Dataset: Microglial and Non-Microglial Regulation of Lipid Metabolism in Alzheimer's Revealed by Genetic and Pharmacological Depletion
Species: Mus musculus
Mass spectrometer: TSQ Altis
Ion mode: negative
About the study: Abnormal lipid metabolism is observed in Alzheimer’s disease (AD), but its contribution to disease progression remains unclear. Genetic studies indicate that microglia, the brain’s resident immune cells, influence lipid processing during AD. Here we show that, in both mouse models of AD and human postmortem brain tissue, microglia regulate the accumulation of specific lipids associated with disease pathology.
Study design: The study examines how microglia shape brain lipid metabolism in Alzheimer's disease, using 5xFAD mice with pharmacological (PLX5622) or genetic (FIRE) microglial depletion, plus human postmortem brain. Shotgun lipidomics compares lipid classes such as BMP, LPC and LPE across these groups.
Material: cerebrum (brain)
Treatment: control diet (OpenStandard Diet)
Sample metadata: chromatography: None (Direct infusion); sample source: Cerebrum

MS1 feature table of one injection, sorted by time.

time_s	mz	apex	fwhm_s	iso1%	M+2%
1	579.9	7.7e4	2	-	-
2	871.2	7.0e4	5	-	-
3	968.4	6.4e4	7	-	-
3	870.7	6.3e4	4	-	-
3	877.9	6.1e4	5	-	-
3	946.5	5.4e4	3	-	-
3	909.8	5.2e4	7	-	-
3	637.9	7.2e4	7	-	-
3	913.7	6.0e4	3	-	-
4	588.7	1.0e5	4	-	-
4	879.4	8.4e4	4	-	-
4	522.0	6.8e4	4	-	-
4	597.3	6.5e4	5	-	-
4	916.8	5.6e4	2	-	-
4	596.3	4.5e4	3	-	-
4	995.2	4.2e4	3	-	-
4	926.6	3.9e4	3	-	-
4	643.3	6.8e4	4	56	-
4	624.3	6.5e4	5	-	-
4	806.0	6.3e4	5	-	-
4	618.0	6.3e4	6	-	-
4	737.8	5.3e4	3	-	-
4	531.3	4.6e4	5	-	-
5	831.6	8.3e4	6	-	-
5	859.7	8.3e4	4	-	-
5	507.4	8.2e4	8	-	-
5	861.1	8.0e4	5	-	-
5	907.0	7.5e4	5	-	-
5	593.7	6.6e4	5	-	-
5	705.3	6.1e4	7	-	-
5	617.0	5.7e4	13	-	-
5	997.3	5.1e4	4	-	-
5	511.0	4.9e4	4	-	-
5	677.8	8.7e4	5	-	-
5	712.9	8.2e4	8	-	-
5	963.8	7.7e4	4	-	-
5	580.0	7.4e4	4	-	-
5	707.6	6.6e4	3	-	-
5	960.4	6.5e4	7	-	-
5	654.7	6.3e4	6	-	-
